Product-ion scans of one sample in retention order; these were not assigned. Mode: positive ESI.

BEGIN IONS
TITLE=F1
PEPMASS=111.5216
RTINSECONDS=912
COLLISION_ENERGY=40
66.968 6
67.010 7
81.032 6
88.004 75
89.002 33
97.010 100
98.007 65
106.015 10
END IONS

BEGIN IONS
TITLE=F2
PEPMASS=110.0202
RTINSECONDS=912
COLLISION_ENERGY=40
69.045 13
74.997 27
81.992 6
84.003 8
87.004 77
88.004 67
96.009 28
97.010 100
98.013 10
106.015 11
106.863 6
END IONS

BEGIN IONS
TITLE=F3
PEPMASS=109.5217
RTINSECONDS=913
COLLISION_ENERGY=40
69.045 6
71.940 11
74.998 27
77.999 7
84.003 19
86.007 5
87.004 100
96.009 30
98.014 9
END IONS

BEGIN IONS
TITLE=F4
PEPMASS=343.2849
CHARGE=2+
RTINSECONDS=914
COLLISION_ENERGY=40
56.058 6
57.070 10
82.065 14
85.993 6
86.096 42
98.984 7
125.000 30
184.073 100
185.076 6
264.269 47
272.149 6
442.761 6
END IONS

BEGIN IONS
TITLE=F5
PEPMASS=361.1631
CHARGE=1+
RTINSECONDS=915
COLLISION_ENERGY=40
67.308 74
94.940 73
120.088 100
128.601 68
208.312 85
228.516 77
318.314 87
END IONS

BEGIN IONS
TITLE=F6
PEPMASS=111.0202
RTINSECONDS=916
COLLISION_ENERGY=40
77.896 7
87.004 12
88.004 86
89.002 15
97.009 100
98.008 34
END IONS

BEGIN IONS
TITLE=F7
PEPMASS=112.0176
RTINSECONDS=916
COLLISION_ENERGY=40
57.954 11
88.004 56
89.002 24
97.010 65
98.007 100
106.015 14
END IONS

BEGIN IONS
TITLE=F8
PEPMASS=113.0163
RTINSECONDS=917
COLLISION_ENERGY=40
89.002 56
91.001 11
98.007 100
99.006 43
107.012 18
END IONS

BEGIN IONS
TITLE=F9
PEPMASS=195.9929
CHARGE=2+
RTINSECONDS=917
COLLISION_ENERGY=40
50.290 8
51.940 40
58.799 10
67.935 14
68.943 23
71.940 11
78.460 9
84.938 13
85.946 15
87.410 9
95.049 21
102.948 59
103.122 10
103.956 11
105.355 10
108.012 11
118.943 12
119.951 17
125.964 49
143.975 37
149.962 40
155.974 100
167.070 11
178.991 18
222.927 9
227.678 11
294.105 10
END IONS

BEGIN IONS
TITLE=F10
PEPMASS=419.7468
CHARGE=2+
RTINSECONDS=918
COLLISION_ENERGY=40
71.073 19
71.086 7
81.070 5
85.101 5
86.096 100
91.054 5
95.085 6
98.984 5
104.107 5
116.984 5
125.000 37
131.000 7
140.984 16
153.993 5
155.000 8
157.016 6
163.015 27
167.000 7
169.016 7
174.989 6
184.074 44
189.005 12
201.005 4
203.021 5
229.035 5
334.170 5
358.173 4
361.162 4
478.329 63
479.331 17
566.641 4
END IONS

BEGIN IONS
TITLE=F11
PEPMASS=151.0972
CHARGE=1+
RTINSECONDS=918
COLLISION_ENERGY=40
78.999 4
88.004 81
97.010 100
106.015 12
111.020 13
115.964 23
116.972 9
133.974 16
138.980 5
END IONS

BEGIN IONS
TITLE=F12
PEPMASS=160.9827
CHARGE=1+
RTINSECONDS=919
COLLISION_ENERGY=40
75.874 45
86.964 47
120.055 100
END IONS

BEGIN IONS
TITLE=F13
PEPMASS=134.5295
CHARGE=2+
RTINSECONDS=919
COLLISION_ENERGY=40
90.001 59
90.502 5
91.001 35
94.040 4
99.006 100
99.508 9
100.006 67
101.509 28
102.508 19
108.011 13
109.011 13
110.514 11
111.514 5
119.957 23
120.965 11
121.957 11
122.964 5
137.967 18
139.967 8
END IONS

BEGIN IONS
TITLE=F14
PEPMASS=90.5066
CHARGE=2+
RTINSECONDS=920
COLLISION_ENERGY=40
53.584 100
66.111 94
77.961 95
81.387 92
98.575 96
134.049 94
161.550 96
END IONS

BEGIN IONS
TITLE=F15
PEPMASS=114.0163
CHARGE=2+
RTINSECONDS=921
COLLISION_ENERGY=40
54.034 13
55.933 11
56.050 12
59.417 10
64.007 11
68.691 10
69.070 21
69.786 12
71.029 26
73.076 44
74.060 27
76.799 11
80.035 13
80.267 11
83.060 69
90.001 60
91.001 46
95.060 14
96.081 11
99.006 100
100.006 71
101.443 11
109.010 12
119.957 20
121.957 17
137.967 17
188.939 11
191.833 11
211.970 11
END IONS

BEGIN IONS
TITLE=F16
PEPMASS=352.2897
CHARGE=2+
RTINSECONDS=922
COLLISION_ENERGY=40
52.826 11
54.269 11
55.054 16
57.070 19
67.054 45
69.070 14
76.910 10
81.070 47
82.065 11
83.086 13
84.239 10
86.096 23
88.455 11
91.669 11
93.978 10
95.085 23
109.101 16
124.087 20
125.000 21
148.087 40
154.743 10
184.073 100
230.140 62
264.269 49
END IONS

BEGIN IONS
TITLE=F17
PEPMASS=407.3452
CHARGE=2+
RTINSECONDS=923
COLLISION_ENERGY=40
57.071 12
64.118 7
69.070 11
71.086 14
74.397 7
75.635 10
82.065 10
85.728 8
86.096 67
93.037 16
108.483 8
109.101 8
125.000 34
136.092 8
149.023 17
149.333 8
150.578 8
160.527 9
178.883 8
184.073 100
195.999 8
264.269 43
END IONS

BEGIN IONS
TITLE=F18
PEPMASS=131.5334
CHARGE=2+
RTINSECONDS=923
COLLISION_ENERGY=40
88.004 60
89.002 15
97.010 100
97.511 5
98.007 27
99.512 21
100.510 7
106.015 14
108.517 12
115.964 21
116.972 9
117.959 5
133.974 14
138.980 4
END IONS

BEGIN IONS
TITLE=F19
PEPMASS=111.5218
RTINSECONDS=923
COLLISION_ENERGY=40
57.935 5
88.004 55
89.002 20
90.982 5
97.010 100
98.007 28
106.015 19
END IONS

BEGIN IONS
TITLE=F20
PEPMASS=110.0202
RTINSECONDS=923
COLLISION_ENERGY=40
53.059 7
74.998 18
84.003 9
87.004 73
88.004 84
96.009 30
97.010 100
END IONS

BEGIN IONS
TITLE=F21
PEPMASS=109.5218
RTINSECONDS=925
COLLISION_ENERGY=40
69.045 9
71.940 8
74.998 37
84.003 20
87.004 100
96.009 28
98.013 9
END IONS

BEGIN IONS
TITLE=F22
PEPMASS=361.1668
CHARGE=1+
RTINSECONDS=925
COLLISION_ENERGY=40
52.168 91
58.404 100
66.332 97
80.871 87
87.121 86
90.647 91
92.521 100
111.068 89
156.517 99
END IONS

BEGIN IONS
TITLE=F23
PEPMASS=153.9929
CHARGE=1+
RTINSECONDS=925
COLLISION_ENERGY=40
59.931 4
79.997 5
89.002 71
90.001 22
98.007 100
99.006 33
101.011 8
107.012 13
112.018 10
117.959 24
118.968 11
119.957 6
135.970 16
137.968 5
END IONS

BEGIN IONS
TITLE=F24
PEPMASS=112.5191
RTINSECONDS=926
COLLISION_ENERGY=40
83.060 8
89.002 63
90.001 10
98.007 100
99.006 26
END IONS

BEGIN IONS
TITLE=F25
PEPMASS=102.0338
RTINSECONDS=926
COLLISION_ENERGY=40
59.061 24
60.045 100
61.040 8
61.048 5
END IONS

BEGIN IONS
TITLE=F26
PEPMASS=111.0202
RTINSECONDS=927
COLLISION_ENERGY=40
66.053 6
88.004 75
89.002 16
97.010 100
98.007 41
106.015 16
END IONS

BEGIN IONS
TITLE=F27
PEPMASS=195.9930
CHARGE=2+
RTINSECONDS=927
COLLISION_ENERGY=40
53.948 15
54.518 10
61.160 11
68.943 52
82.370 11
82.582 12
84.050 10
84.938 17
85.945 21
95.049 18
95.381 11
102.948 74
109.028 12
118.943 20
125.964 52
142.966 15
143.975 15
149.961 22
155.975 100
157.151 11
178.990 28
182.554 11
END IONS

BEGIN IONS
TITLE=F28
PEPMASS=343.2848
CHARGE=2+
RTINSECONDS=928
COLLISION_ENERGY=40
60.081 13
60.910 9
65.039 10
68.452 9
70.494 11
82.065 18
86.097 51
125.000 16
156.499 11
182.018 11
184.073 100
184.233 12
225.712 12
264.269 65
265.271 16
295.813 10
344.875 13
END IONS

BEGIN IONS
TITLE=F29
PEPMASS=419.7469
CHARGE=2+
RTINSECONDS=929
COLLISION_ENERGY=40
67.054 7
71.073 19
71.086 6
81.070 6
83.328 5
86.096 100
92.076 22
95.085 7
98.984 9
104.248 4
109.101 5
116.985 4
124.999 35
131.000 21
140.984 23
143.000 5
150.526 4
153.992 5
155.000 9
157.016 5
163.016 33
167.000 15
169.015 8
174.991 7
183.032 5
184.074 52
185.010 5
189.005 10
220.174 4
334.172 7
436.986 5
478.328 70
479.334 17
506.361 7
END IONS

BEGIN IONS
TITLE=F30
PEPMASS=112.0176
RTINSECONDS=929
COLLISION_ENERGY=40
65.996 13
88.004 49
89.002 56
97.010 84
98.007 100
107.012 23
END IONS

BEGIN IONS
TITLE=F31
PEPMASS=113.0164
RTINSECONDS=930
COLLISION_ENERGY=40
83.060 44
89.002 40
98.007 100
99.006 24
107.012 17
END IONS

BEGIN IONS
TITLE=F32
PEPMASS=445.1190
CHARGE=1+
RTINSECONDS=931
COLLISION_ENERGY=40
62.990 10
85.029 13
91.058 100
154.158 10
302.949 12
359.028 16
END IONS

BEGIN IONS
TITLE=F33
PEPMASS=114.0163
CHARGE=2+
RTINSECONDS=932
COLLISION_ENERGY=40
54.034 12
56.050 8
63.938 9
71.029 29
74.060 17
80.034 15
83.061 45
90.001 32
91.001 33
92.083 16
99.006 100
100.006 50
103.122 7
108.011 8
119.957 18
121.958 9
121.966 10
123.964 9
137.968 11
204.647 9
END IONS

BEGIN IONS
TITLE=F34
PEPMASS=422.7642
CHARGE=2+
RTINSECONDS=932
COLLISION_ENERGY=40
60.891 8
70.339 9
71.073 15
86.097 100
92.076 26
95.086 12
125.000 15
131.000 10
163.016 16
173.781 11
184.073 22
189.004 16
211.824 9
355.821 10
478.331 12
506.360 58
507.366 14
745.388 11
END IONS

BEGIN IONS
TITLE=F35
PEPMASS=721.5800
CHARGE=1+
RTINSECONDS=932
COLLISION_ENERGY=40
86.097 63
88.042 18
98.984 20
125.000 21
134.984 18
184.074 100
397.276 43
721.576 68
END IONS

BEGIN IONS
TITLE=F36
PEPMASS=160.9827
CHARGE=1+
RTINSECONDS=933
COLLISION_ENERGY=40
78.961 69
120.056 100
136.999 65
142.967 83
END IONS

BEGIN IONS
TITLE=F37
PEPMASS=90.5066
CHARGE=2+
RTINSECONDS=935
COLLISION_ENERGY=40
68.804 48
92.075 100
128.533 49
132.047 43
END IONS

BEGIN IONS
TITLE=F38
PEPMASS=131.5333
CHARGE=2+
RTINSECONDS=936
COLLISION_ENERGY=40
88.004 58
89.002 15
97.010 100
97.511 5
98.007 26
99.512 24
100.510 7
106.015 15
108.517 13
115.964 20
116.972 8
117.959 5
133.975 14
138.980 4
END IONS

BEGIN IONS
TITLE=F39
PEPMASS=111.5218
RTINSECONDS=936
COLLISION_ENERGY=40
88.004 67
89.002 29
97.010 100
98.007 46
106.015 7
END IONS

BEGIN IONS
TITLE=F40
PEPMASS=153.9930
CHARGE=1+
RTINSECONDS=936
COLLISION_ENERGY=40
89.002 67
90.001 20
98.007 100
99.006 32
101.012 9
107.012 12
108.011 4
110.016 5
112.018 11
117.960 27
118.968 9
119.957 7
135.970 18
140.975 5
END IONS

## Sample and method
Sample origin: Canis lupus familiaris
Instrument: Thermo Q Exactive Orbitrap
Material: serum
Sample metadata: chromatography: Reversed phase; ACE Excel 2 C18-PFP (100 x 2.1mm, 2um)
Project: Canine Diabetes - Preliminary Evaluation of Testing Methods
